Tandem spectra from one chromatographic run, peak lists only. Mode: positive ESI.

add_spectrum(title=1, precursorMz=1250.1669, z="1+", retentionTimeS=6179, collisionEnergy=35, ions=[(743.6935,0.176),(981.8258,0.311),(995.8248,0.731),(998.2378,0.042),(1013.4994,0.061),(1233.9474,1.000)])

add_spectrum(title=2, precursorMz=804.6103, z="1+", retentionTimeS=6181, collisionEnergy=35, ions=[(353.0964,0.042),(591.2621,1.000),(740.3680,0.050),(744.4168,0.060),(786.2659,0.147),(787.2583,0.376)])

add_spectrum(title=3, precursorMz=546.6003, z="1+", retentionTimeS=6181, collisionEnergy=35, ions=[(296.3533,1.000),(497.2254,0.066),(528.2410,0.128),(529.2598,0.123)])

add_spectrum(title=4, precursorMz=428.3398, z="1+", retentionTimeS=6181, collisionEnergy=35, ions=[(144.9197,0.113),(157.1382,0.113),(164.8487,0.148),(184.1379,0.157),(184.9207,0.105),(235.2370,0.157),(300.3132,0.140),(317.3912,0.106),(325.1620,0.122),(347.3536,0.149),(361.4451,0.122),(379.2229,0.592),(382.2460,0.262),(397.1334,0.417),(405.1906,0.157),(407.2027,0.166),(410.3278,1.000),(412.4426,0.122)])

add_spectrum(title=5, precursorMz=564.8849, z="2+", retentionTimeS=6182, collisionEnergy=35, ions=[(215.1595,0.108),(306.1763,0.198),(312.5386,0.115),(349.1277,0.173),(367.9421,0.107),(409.3678,0.132),(483.2626,0.206),(501.2531,0.140),(502.5333,0.115),(505.5116,0.190),(515.1291,0.181),(519.4335,0.543),(523.6279,0.190),(528.4788,0.427),(532.9561,0.415),(546.5103,1.000),(547.5579,0.995),(1107.0110,0.115)])

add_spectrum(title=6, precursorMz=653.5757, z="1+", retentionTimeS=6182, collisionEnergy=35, ions=[(201.1087,0.141),(214.9220,0.152),(216.0970,0.194),(216.9740,0.173),(370.3218,0.179),(373.2197,0.137),(384.4047,1.000),(385.4137,0.241),(389.2991,0.299),(390.4446,0.168),(402.2836,0.246),(490.6528,0.153),(595.5389,0.173),(609.2326,0.183),(610.1398,0.153),(632.0842,0.132),(636.6323,0.306),(637.5471,0.867)])

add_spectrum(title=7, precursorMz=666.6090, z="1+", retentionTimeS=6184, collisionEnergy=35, ions=[(233.8007,0.135),(408.9756,0.128),(435.4178,0.113),(452.0370,0.202),(501.2081,0.188),(581.6033,0.166),(585.3726,0.165),(599.6489,0.407),(603.2377,0.214),(617.3392,1.000),(620.4007,0.204),(621.3398,0.203),(623.6339,0.137),(625.2368,0.166),(635.0136,0.390),(642.7957,0.120),(648.2319,0.999),(649.4115,0.892)])

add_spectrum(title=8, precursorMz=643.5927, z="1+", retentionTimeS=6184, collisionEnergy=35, ions=[(301.2923,0.157),(359.2761,0.158),(372.2305,0.180),(393.3911,0.146),(413.8756,0.157),(424.6730,0.280),(429.4972,0.283),(487.1852,0.158),(503.8862,0.158),(515.4232,0.350),(523.2546,0.147),(576.2104,0.236),(580.1264,0.281),(583.6275,0.371),(594.5895,0.238),(598.1035,0.597),(625.5544,1.000),(626.8080,0.360)])

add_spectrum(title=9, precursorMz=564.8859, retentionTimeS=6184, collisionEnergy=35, ions=[(232.1130,0.147),(347.3312,0.103),(350.1944,0.103),(389.4785,0.129),(407.4124,0.111),(432.2242,0.249),(433.2451,0.117),(457.5124,0.132),(505.2325,0.300),(508.0146,0.154),(515.1837,0.153),(515.7948,0.109),(516.7534,0.358),(518.5739,0.183),(529.5719,0.206),(533.7977,0.124),(546.4532,0.820),(547.3516,1.000)])

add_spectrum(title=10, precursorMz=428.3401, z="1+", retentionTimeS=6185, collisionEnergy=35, ions=[(133.0441,0.155),(209.0898,0.182),(222.1114,0.182),(256.2426,0.404),(288.3451,0.195),(351.4310,0.143),(372.3238,0.156),(379.3632,1.000),(382.2180,0.697),(382.9699,0.154),(386.3352,0.299),(386.9357,0.169),(392.1043,0.182),(397.3246,0.397),(404.6842,0.208),(409.3638,0.336),(410.3638,0.771),(419.4749,0.311)])

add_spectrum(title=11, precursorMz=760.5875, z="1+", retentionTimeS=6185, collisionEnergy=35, ions=[(478.8091,0.067),(547.3467,1.000),(618.7536,0.046),(697.2890,0.043),(717.7033,0.042),(741.7105,0.090),(742.6642,0.213),(743.4521,0.081)])

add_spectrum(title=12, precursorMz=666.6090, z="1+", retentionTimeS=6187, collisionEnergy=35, ions=[(266.1599,0.093),(321.2357,0.103),(364.2869,0.081),(427.7792,0.103),(591.9003,0.092),(599.5883,0.167),(603.3762,0.368),(606.4587,0.129),(609.1688,0.081),(610.3748,0.092),(617.0801,0.315),(617.6928,0.359),(621.0836,0.237),(630.2059,0.177),(631.2288,0.081),(648.1818,1.000),(649.1245,0.226),(649.8243,0.083)])

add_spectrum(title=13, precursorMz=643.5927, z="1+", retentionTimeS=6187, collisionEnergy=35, ions=[(207.0691,0.284),(283.7004,0.265),(354.9197,0.284),(356.2490,0.322),(367.3421,0.324),(499.5242,0.398),(507.0881,0.589),(513.0831,0.360),(525.9131,0.246),(554.3890,0.265),(569.1583,0.265),(594.3113,0.284),(600.3214,0.576),(605.2288,0.284),(615.6839,0.456),(625.4996,1.000),(626.4777,0.736),(627.2325,0.246)])

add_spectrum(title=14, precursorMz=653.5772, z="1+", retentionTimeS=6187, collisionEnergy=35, ions=[(191.0367,0.131),(201.0494,0.136),(202.0389,0.081),(219.1335,0.114),(229.0909,0.152),(333.2783,0.187),(341.2961,0.117),(355.3276,0.133),(356.3264,0.117),(369.3834,0.162),(383.3065,1.000),(384.4277,0.359),(389.3362,0.260),(401.2434,0.376),(406.9469,0.140),(605.4611,0.214),(636.0911,0.113),(637.0659,0.113)])

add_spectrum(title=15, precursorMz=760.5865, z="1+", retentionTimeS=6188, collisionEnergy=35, ions=[(308.9329,0.042),(415.3890,0.041),(547.3181,1.000),(699.6942,0.130),(700.6478,0.069),(724.5807,0.084),(741.7564,0.152),(743.2176,0.298)])

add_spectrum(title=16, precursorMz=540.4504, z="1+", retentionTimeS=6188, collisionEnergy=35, ions=[(327.2997,1.000),(476.2836,0.213),(477.2983,0.108),(507.2907,0.141),(522.4727,0.236),(523.3197,0.393)])

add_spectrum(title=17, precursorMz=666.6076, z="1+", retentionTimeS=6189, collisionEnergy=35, ions=[(311.3887,0.354),(353.2332,0.317),(395.2587,0.156),(409.3455,0.256),(465.6761,0.376),(543.6425,0.222),(585.4977,0.300),(589.4086,0.255),(599.4113,0.167),(603.7361,0.635),(604.4006,0.184),(617.5498,0.377),(620.9462,0.633),(621.6068,0.397),(635.6644,0.432),(647.9845,1.000),(648.8975,0.715),(649.9056,0.585)])

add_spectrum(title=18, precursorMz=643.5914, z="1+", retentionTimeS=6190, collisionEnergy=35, ions=[(202.9293,0.185),(355.1135,0.125),(356.2902,0.112),(356.9664,0.092),(440.0651,0.133),(513.2233,0.198),(520.7426,0.159),(529.3101,0.165),(541.4858,0.102),(578.3665,0.099),(594.3892,0.158),(598.4619,0.099),(604.8353,0.217),(608.0591,0.120),(615.3187,0.151),(624.5687,0.087),(625.6566,1.000),(626.6057,0.204)])

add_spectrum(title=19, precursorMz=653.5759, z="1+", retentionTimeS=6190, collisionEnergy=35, ions=[(201.1006,0.272),(215.1728,0.295),(219.0668,0.144),(229.1236,0.087),(247.0625,0.066),(351.1145,0.052),(355.4134,0.153),(359.2601,0.083),(369.3514,0.142),(383.3572,1.000),(384.4053,0.288),(389.4565,0.161),(390.3704,0.054),(401.3042,0.280),(407.0041,0.115),(623.3738,0.112),(636.5606,0.109),(646.4417,0.073)])

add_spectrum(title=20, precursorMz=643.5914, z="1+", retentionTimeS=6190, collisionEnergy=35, ions=[(188.0894,0.193),(327.2662,0.247),(341.1500,0.183),(373.1450,0.236),(459.4842,0.440),(477.4603,0.161),(485.1379,0.172),(526.3787,0.150),(555.4336,0.193),(563.0838,0.208),(577.8485,0.267),(581.3867,0.673),(590.5009,0.161),(595.3034,0.910),(599.7252,0.258),(613.4843,0.472),(626.5928,1.000),(627.4042,0.732)])

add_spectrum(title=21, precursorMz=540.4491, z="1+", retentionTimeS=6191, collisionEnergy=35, ions=[(327.1765,1.000),(476.2826,0.145),(477.3389,0.057),(498.9583,0.052),(521.8150,0.050),(523.0726,0.466)])

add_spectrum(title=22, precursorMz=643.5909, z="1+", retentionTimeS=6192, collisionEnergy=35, ions=[(309.2340,0.221),(336.2902,0.879),(347.6988,0.203),(355.3675,0.407),(439.7748,0.272),(514.3666,0.525),(533.2399,0.260),(546.0702,0.560),(550.2917,0.221),(560.8256,0.306),(566.2294,0.220),(581.2529,0.255),(598.2957,0.441),(609.1002,0.782),(609.7309,0.204),(626.4816,1.000),(627.7601,0.221),(635.5524,0.408)])

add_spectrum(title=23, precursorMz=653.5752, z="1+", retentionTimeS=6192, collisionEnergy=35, ions=[(201.0332,0.274),(205.0525,0.112),(215.0282,0.087),(229.1667,0.106),(327.3229,0.087),(333.2764,0.127),(355.2278,0.168),(358.9198,0.143),(369.1938,0.212),(383.3836,1.000),(384.2204,0.197),(389.3801,0.359),(401.3523,0.254),(402.3892,0.078),(406.9157,0.147),(605.4505,0.265),(636.5286,0.428),(637.4708,0.090)])

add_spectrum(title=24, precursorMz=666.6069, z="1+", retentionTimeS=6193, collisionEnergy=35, ions=[(313.1716,0.215),(408.0538,0.160),(447.1962,0.224),(467.4004,0.192),(497.8914,0.182),(511.5832,0.181),(545.6307,0.224),(547.2871,0.256),(559.3878,0.331),(601.6380,0.384),(605.3405,0.246),(619.5405,0.499),(623.2269,1.000),(643.5612,0.215),(649.6851,0.298),(650.9703,0.637),(652.0267,0.160),(660.1887,0.214)])

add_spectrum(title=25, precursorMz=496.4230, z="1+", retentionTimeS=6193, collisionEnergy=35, ions=[(283.2505,1.000),(447.2597,0.133),(451.2549,0.054),(454.5332,0.046),(465.3330,0.093),(479.3454,0.661)])

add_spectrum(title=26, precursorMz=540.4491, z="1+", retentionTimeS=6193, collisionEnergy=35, ions=[(283.3200,0.059),(326.7289,0.069),(327.3297,1.000),(476.3178,0.212),(477.5201,0.073),(499.3681,0.084),(507.2508,0.048),(522.8026,0.387),(523.4213,0.325)])

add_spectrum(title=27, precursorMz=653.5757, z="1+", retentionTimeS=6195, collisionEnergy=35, ions=[(201.1358,0.293),(204.9623,0.109),(215.1042,0.157),(219.0694,0.105),(313.3481,0.088),(341.1794,0.094),(355.4374,0.136),(383.4406,1.000),(389.1595,0.167),(401.1418,0.266),(407.1011,0.106),(590.7354,0.075),(593.4510,0.075),(607.1874,0.098),(617.4077,0.090),(621.3411,0.132),(634.8422,0.088),(635.6694,0.240)])

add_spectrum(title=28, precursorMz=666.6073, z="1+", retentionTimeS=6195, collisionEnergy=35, ions=[(338.2643,0.198),(383.3436,0.186),(429.1860,0.236),(465.2833,0.186),(488.7325,0.186),(489.5430,0.187),(502.2369,0.200),(533.5078,0.286),(586.5529,0.211),(600.8340,0.345),(603.2820,0.481),(608.4174,0.347),(609.5115,0.223),(618.6577,0.506),(648.6425,0.236),(649.7228,1.000),(650.6472,0.223),(658.2543,0.187)])

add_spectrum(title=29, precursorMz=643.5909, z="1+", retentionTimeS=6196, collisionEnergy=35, ions=[(268.0648,0.352),(283.2078,0.208),(327.2156,0.187),(357.1146,0.279),(403.4594,0.228),(492.1813,0.238),(534.6070,0.208),(547.7582,0.188),(563.3085,0.239),(563.9661,0.292),(577.3853,0.260),(581.6057,0.260),(590.2695,0.187),(595.3883,0.322),(613.3516,0.310),(617.5667,0.229),(626.5463,1.000),(627.3359,0.677)])

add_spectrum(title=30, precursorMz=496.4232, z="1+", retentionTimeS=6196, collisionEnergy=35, ions=[(177.0265,0.057),(283.1505,1.000),(440.4218,0.051),(465.1730,0.094),(479.1266,0.697)])

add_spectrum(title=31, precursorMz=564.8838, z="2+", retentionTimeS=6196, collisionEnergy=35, ions=[(296.3607,0.107),(312.5065,0.292),(313.3218,0.250),(315.4166,0.109),(325.0840,0.131),(393.5146,0.179),(435.9636,0.173),(465.2563,0.190),(492.3228,0.163),(497.2159,0.167),(501.2532,0.221),(505.5019,0.239),(510.0163,0.209),(515.1526,0.291),(528.1894,0.143),(529.3560,0.131),(546.4019,1.000),(547.2352,0.785)])

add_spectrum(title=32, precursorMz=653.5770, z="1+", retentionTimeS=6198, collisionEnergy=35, ions=[(201.0921,0.387),(219.1327,0.127),(229.1178,0.229),(317.2978,0.102),(323.2636,0.099),(327.3135,0.130),(333.2992,0.099),(355.2942,0.133),(359.1854,0.098),(369.3341,0.291),(371.3762,0.082),(383.4192,1.000),(389.3845,0.147),(401.2632,0.330),(406.9539,0.093),(603.4547,0.138),(607.4471,0.133),(635.5583,0.419)])

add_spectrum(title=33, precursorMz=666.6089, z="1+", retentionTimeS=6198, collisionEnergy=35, ions=[(195.0579,0.172),(257.0222,0.194),(267.1849,0.162),(324.3403,0.322),(340.2059,0.193),(451.2443,0.161),(463.4927,0.208),(495.3030,0.183),(526.1477,0.161),(576.9471,0.215),(580.6016,0.194),(607.7170,0.237),(617.7610,0.364),(618.5917,0.227),(621.2635,0.354),(625.9703,0.172),(638.8399,0.290),(649.7730,1.000)])

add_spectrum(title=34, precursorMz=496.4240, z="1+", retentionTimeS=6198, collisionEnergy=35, ions=[(283.2271,1.000),(447.2346,0.056),(465.4112,0.055),(479.1317,0.642)])

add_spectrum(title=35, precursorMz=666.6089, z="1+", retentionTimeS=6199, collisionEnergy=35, ions=[(269.0681,0.340),(282.9482,0.369),(292.6939,0.206),(311.3611,0.307),(371.1465,0.206),(397.3302,0.374),(408.1702,0.327),(467.1451,0.280),(507.9132,0.222),(513.4860,0.339),(541.1348,0.250),(605.5190,0.514),(619.6644,0.601),(622.1298,0.416),(623.3434,0.693),(632.2515,0.501),(637.2039,0.691),(650.9173,1.000)])

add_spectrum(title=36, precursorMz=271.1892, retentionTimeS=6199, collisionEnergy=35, ions=[(172.9135,0.208),(196.8950,0.165),(200.1233,0.222),(211.1524,0.223),(225.0699,0.285),(229.0764,0.223),(242.7993,0.207),(247.8286,0.351),(253.1074,1.000)])

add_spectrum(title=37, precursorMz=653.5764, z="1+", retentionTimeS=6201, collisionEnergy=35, ions=[(201.0925,0.273),(215.1818,0.063),(219.0723,0.080),(229.0753,0.069),(232.8893,0.069),(331.3426,0.087),(336.8754,0.082),(341.3612,0.117),(353.3007,0.074),(355.1703,0.091),(383.4269,1.000),(389.4388,0.138),(400.8987,0.072),(407.1691,0.069),(579.4476,0.061),(604.4774,0.069),(635.0148,0.083),(635.6802,0.294)])

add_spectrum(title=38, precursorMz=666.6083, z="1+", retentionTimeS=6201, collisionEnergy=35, ions=[(325.3816,0.148),(337.3019,0.169),(389.2962,0.527),(391.2061,0.148),(401.3322,0.139),(406.9110,0.149),(417.4814,0.149),(493.5796,0.180),(516.7021,0.208),(522.5860,0.139),(604.5048,0.278),(607.5331,0.208),(621.2672,0.179),(621.9598,0.308),(625.8250,0.199),(630.7512,0.150),(639.4664,0.366),(649.3665,1.000)])

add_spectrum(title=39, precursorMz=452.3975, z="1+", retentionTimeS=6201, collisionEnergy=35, ions=[(173.1353,0.055),(239.1471,0.587),(312.3767,0.055),(364.2848,0.040),(374.4621,0.044),(406.0259,0.055),(421.3520,0.332),(423.0050,0.044),(425.4302,0.040),(433.8053,0.047),(434.4767,0.281),(435.1443,1.000),(437.8678,0.062)])

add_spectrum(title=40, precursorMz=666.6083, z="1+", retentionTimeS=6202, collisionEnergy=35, ions=[(390.6536,0.167),(459.2758,0.315),(478.4181,0.167),(498.1379,0.255),(549.6016,0.334),(577.5955,0.167),(583.6470,0.185),(601.2020,0.462),(605.0784,0.414),(605.9860,0.210),(619.5302,0.399),(622.3959,1.000),(623.1681,0.177),(626.0108,0.421),(632.9204,0.275),(637.5756,0.323),(650.6290,0.820),(651.3913,0.331)])

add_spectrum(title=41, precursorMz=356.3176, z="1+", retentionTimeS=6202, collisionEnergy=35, ions=[(117.9854,0.344),(266.9528,0.056),(293.0110,0.056),(307.2870,0.091),(310.2359,0.259),(311.1782,0.052),(315.0155,0.177),(338.3216,1.000)])

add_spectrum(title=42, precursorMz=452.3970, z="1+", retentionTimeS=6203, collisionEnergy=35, ions=[(130.9064,0.070),(132.9646,0.070),(181.0526,0.052),(239.1378,1.000),(242.8001,0.111),(252.1413,0.070),(352.1435,0.211),(379.3845,0.327),(401.1606,0.076),(407.3840,0.221),(416.1719,0.076),(421.2954,0.397),(435.4036,0.651),(440.0154,0.146)])

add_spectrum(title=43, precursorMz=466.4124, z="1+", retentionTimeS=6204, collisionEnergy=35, ions=[(239.1192,1.000),(435.0643,0.164),(448.2025,0.060),(449.0276,0.060)])

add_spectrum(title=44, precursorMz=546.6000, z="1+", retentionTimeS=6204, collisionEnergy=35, ions=[(294.2383,0.090),(296.3624,1.000),(505.0641,0.082),(528.4561,0.063),(529.2233,0.125)])

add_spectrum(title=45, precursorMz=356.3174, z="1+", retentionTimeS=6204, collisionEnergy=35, ions=[(118.0140,0.201),(307.1469,0.103),(310.3147,0.597),(314.3798,0.109),(338.3351,1.000)])

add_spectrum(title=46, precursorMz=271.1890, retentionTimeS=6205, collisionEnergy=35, ions=[(92.8951,0.435),(122.9343,0.616),(152.9824,0.246),(171.0560,1.000),(177.0124,0.310),(197.0270,0.278),(211.1825,0.341),(213.1516,0.435),(229.9230,0.657),(232.2175,0.498),(235.2517,0.617),(238.9868,0.467),(252.2819,0.246),(253.3003,0.742),(253.9583,0.340)])

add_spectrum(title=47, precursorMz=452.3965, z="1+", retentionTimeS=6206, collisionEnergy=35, ions=[(126.8778,0.054),(199.1431,0.045),(239.1497,0.470),(281.2329,0.062),(301.0867,0.063),(317.0148,0.054),(339.0235,0.124),(346.0518,0.054),(379.3313,0.120),(388.2493,0.045),(415.0383,0.054),(424.4817,0.041),(434.2325,0.369),(435.1124,1.000)])

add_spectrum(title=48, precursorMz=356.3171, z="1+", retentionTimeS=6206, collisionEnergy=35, ions=[(117.9893,0.430),(268.1244,0.095),(310.3471,0.756),(312.8729,0.048),(324.9756,0.070),(338.4068,1.000)])

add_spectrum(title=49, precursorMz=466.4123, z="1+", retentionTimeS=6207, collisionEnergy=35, ions=[(239.1339,1.000),(421.1503,0.040),(435.2106,0.270)])

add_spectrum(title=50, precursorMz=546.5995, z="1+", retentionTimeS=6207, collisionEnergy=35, ions=[(296.3582,1.000),(497.1835,0.058),(504.6951,0.088),(528.4653,0.107),(529.4634,0.080)])

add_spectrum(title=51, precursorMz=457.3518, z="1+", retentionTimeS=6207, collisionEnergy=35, ions=[(205.1119,0.127),(207.1795,0.061),(229.1223,0.045),(257.1928,0.045),(261.2576,1.000),(341.1885,0.074),(369.9601,0.041),(399.0402,0.049),(401.3921,0.049),(412.8265,0.070),(419.0579,0.090),(428.4795,0.066),(429.4581,0.057)])

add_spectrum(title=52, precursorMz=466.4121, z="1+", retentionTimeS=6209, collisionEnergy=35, ions=[(239.1225,1.000),(435.1690,0.244)])

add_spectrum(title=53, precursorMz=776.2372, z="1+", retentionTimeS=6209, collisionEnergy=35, ions=[(267.2142,0.208),(281.0883,0.221),(429.0980,0.528),(445.1788,0.358),(502.9243,0.458),(552.5490,0.215),(566.1935,0.165),(591.4000,0.279),(660.5497,0.215),(686.2543,0.193),(704.7751,0.150),(725.7157,0.258),(731.5866,0.200),(734.2017,0.665),(740.6805,0.636),(744.8766,0.150),(757.6860,1.000),(758.6338,0.292)])

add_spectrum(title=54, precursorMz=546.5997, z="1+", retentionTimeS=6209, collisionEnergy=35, ions=[(283.1874,0.142),(305.0349,0.132),(310.2610,0.151),(328.9009,0.114),(381.6776,0.254),(416.1862,0.151),(435.4874,0.180),(448.7949,0.122),(472.8914,0.160),(476.3787,0.207),(488.6516,0.122),(489.6790,0.353),(496.9760,0.132),(500.2784,0.151),(510.4619,0.132),(515.5889,0.199),(528.2301,0.752),(529.3389,1.000)])

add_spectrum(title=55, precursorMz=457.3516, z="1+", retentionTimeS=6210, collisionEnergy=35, ions=[(207.0961,0.048),(243.1872,0.084),(261.2171,1.000),(267.2272,0.053),(283.1701,0.080),(293.3029,0.068),(296.9655,0.060),(300.9911,0.044),(321.1174,0.056),(371.2733,0.146),(389.0293,0.060),(406.2931,0.072),(410.9616,0.064),(439.3179,0.488),(440.4334,0.056)])

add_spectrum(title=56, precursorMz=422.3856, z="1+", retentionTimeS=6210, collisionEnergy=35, ions=[(195.0475,1.000),(391.1734,0.543)])

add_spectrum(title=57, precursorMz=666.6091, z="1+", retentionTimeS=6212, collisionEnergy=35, ions=[(269.1122,0.167),(324.2309,0.262),(399.0579,0.204),(461.7723,0.117),(474.2022,0.218),(550.6877,0.167),(565.3250,0.141),(585.3259,0.134),(591.8859,0.184),(599.4811,0.232),(603.6563,0.128),(617.2664,0.737),(630.5640,0.188),(635.7145,0.159),(647.7925,0.693),(648.6414,1.000),(649.6841,0.438),(650.4033,0.212)])

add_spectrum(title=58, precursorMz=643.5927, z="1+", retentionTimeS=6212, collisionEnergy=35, ions=[(289.3294,0.179),(327.3306,0.167),(386.3713,0.155),(395.4253,0.263),(397.9429,0.155),(426.1702,0.228),(538.1747,0.179),(548.4418,0.179),(566.4988,0.167),(576.8585,0.179),(594.2057,1.000),(598.2614,0.334),(599.0424,0.262),(605.4973,0.352),(611.8683,0.166),(625.1407,0.703),(625.9016,0.998),(634.3163,0.455)])

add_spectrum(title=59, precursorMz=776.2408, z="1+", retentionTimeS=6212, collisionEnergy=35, ions=[(281.0623,0.662),(297.0593,0.166),(341.1865,0.147),(355.2092,0.177),(374.4335,0.096),(428.9161,0.289),(445.1027,0.121),(495.8062,0.106),(502.9680,1.000),(535.2545,0.128),(561.0841,0.122),(617.2601,0.097),(629.9365,0.096),(696.5666,0.096),(729.8477,0.156),(734.1060,0.650),(740.9520,0.434),(757.5155,0.298)])

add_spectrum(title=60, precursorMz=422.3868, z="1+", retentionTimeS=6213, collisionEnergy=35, ions=[(195.0998,1.000),(377.3361,0.058),(391.1453,0.553)])

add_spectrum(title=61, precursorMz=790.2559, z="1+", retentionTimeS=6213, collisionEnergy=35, ions=[(223.1748,0.116),(281.1730,1.000),(324.9935,0.115),(341.0844,0.452),(355.1982,0.326),(371.0074,0.391),(417.2750,0.138),(429.0930,0.512),(444.9669,0.245),(502.7913,0.452),(503.5135,0.190),(527.6094,0.107),(547.4711,0.142),(591.3462,0.169),(741.0844,0.104),(753.4496,0.099),(771.7370,0.365),(772.5649,0.157)])

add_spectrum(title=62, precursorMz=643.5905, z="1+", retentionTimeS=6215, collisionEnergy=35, ions=[(327.2737,0.235),(349.9600,0.182),(353.1436,0.221),(356.2426,0.274),(371.2386,0.755),(372.2345,0.597),(424.3046,0.182),(445.9936,0.378),(513.2628,0.209),(525.3295,0.352),(555.4260,0.196),(568.9839,0.182),(597.2092,0.169),(598.1510,0.300),(602.0340,0.182),(625.6735,1.000),(627.0968,0.521),(638.9916,0.169)])

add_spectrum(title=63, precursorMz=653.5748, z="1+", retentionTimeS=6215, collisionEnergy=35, ions=[(187.1088,0.119),(201.0695,0.113),(215.1074,0.147),(219.2621,0.115),(229.1622,0.109),(243.2100,0.103),(285.2034,0.072),(333.4044,0.119),(355.1871,0.135),(356.4299,0.064),(373.2878,0.084),(383.3220,1.000),(384.3580,0.213),(389.3135,0.214),(401.3931,0.180),(420.2228,0.072),(618.8150,0.074),(636.1381,0.268)])

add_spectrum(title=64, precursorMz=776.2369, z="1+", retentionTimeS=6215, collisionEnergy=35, ions=[(281.1687,0.900),(341.0571,0.729),(355.1022,0.186),(371.2704,0.242),(429.1911,0.150),(503.0406,0.913),(588.0976,0.152),(591.2111,0.231),(721.6138,0.224),(722.7103,0.138),(729.4907,0.282),(734.3631,0.466),(740.3804,1.000),(740.9921,0.510),(744.5775,0.164),(756.9792,0.145),(759.5819,0.237),(761.4842,0.132)])

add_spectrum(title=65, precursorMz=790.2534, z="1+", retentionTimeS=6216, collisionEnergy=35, ions=[(249.0698,0.101),(251.0779,0.235),(267.1322,0.145),(281.1310,1.000),(298.7680,0.175),(325.1215,0.112),(341.1368,0.409),(355.1986,0.388),(371.0774,0.496),(429.2499,0.345),(445.0825,0.394),(503.0478,0.360),(591.4184,0.117),(611.9688,0.077),(729.7469,0.085),(740.9239,0.159),(771.5529,0.240),(772.8878,0.123)])

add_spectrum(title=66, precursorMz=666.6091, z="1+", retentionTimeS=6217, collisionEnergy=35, ions=[(237.1014,0.167),(322.1957,0.147),(323.1630,0.148),(324.6835,0.493),(498.6982,0.167),(546.6571,0.218),(552.5029,0.238),(585.6063,0.354),(599.6633,0.372),(617.4097,1.000),(619.3597,0.177),(620.5228,0.285),(621.6659,0.201),(631.2884,0.148),(634.1227,0.157),(647.7601,0.630),(648.6717,0.637),(649.8154,0.196)])

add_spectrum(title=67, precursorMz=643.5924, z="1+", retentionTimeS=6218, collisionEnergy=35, ions=[(239.1962,0.178),(335.6872,0.138),(340.8711,0.161),(355.0677,0.363),(356.2417,0.403),(370.8388,0.242),(372.1226,0.450),(404.1367,0.137),(430.1158,0.258),(465.0991,0.129),(580.4803,0.225),(593.5158,0.556),(596.8259,0.145),(597.5885,0.187),(600.4053,0.202),(611.2073,0.177),(612.5200,0.129),(626.2513,1.000)])

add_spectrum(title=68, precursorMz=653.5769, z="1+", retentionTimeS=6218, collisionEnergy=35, ions=[(187.0883,0.113),(190.8887,0.128),(201.0945,0.195),(215.1411,0.131),(219.0634,0.123),(233.0666,0.184),(333.1835,0.216),(355.2909,0.125),(369.2366,0.171),(383.3010,1.000),(384.4084,0.299),(389.4722,0.276),(401.2625,0.213),(407.2375,0.125),(587.5091,0.314),(605.5965,0.279),(635.7114,0.148),(636.5835,0.213)])

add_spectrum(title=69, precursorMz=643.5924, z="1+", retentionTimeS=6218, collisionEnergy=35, ions=[(223.1215,0.166),(326.9558,0.242),(343.1359,0.158),(355.1146,0.125),(356.2486,0.125),(372.8585,0.241),(389.9897,0.142),(415.4091,0.117),(478.1164,0.125),(541.3225,0.145),(548.0708,0.200),(563.1793,0.159),(586.5992,0.142),(595.9779,0.201),(602.0273,0.109),(614.5207,0.117),(626.6064,1.000),(627.4711,0.493)])

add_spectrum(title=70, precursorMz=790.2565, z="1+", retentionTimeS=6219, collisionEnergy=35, ions=[(267.0502,0.263),(281.1630,1.000),(297.0126,0.169),(300.9570,0.110),(341.1042,0.400),(355.1365,0.346),(371.0175,0.540),(429.2308,0.577),(445.0108,0.628),(503.1435,0.381),(518.9901,0.105),(591.0717,0.108),(645.6271,0.105),(740.7173,0.183),(753.8888,0.094),(771.8400,0.235),(772.5977,0.390),(773.4121,0.107)])

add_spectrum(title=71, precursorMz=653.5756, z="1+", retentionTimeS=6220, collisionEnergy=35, ions=[(187.0385,0.075),(201.0532,0.177),(215.1381,0.112),(257.3143,0.100),(270.8531,0.076),(283.1385,0.085),(319.2882,0.107),(369.2062,0.078),(381.3842,0.155),(383.2904,1.000),(389.4041,0.156),(401.2233,0.378),(402.2507,0.074),(468.3849,0.071),(605.4090,0.201),(609.6037,0.078),(623.2111,0.163),(636.4490,0.261)])

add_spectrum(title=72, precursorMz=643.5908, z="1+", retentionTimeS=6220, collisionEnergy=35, ions=[(283.2536,0.390),(295.2529,0.157),(356.0884,0.189),(357.2010,0.335),(391.4400,0.168),(422.6686,0.242),(431.2678,0.271),(447.1198,0.419),(511.2698,0.168),(577.5237,0.334),(581.4626,0.250),(595.2586,0.303),(598.3690,0.293),(625.9876,0.358),(626.6716,1.000),(627.6832,0.667),(629.4306,0.159),(635.8692,0.410)])

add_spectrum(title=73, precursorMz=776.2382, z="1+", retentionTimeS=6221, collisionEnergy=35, ions=[(281.1399,0.588),(282.3156,0.258),(341.1338,0.316),(355.1118,0.309),(372.1441,0.196),(429.4348,0.498),(430.1901,0.184),(445.0500,0.284),(446.1932,0.221),(503.0906,0.997),(504.0906,0.329),(591.0688,0.271),(688.8441,0.189),(735.3193,0.196),(740.8912,1.000),(741.8366,0.476),(758.6245,0.994),(759.6412,0.561)])

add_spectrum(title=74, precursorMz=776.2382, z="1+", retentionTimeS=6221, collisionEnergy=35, ions=[(265.1285,0.212),(281.0286,0.653),(282.0859,0.189),(428.9034,0.386),(429.9246,0.227),(430.9653,0.212),(447.3223,0.162),(503.0797,0.450),(503.9770,0.202),(505.1929,0.246),(614.7682,0.169),(619.9650,0.239),(663.3974,0.218),(732.3000,0.183),(741.6243,0.850),(742.7227,0.745),(750.9874,0.198),(760.0360,1.000)])

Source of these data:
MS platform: LTQ-FT (Thermo Fisher Scientific)
Sample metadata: a blank or control run
Study: LC-MS analysis of parsley
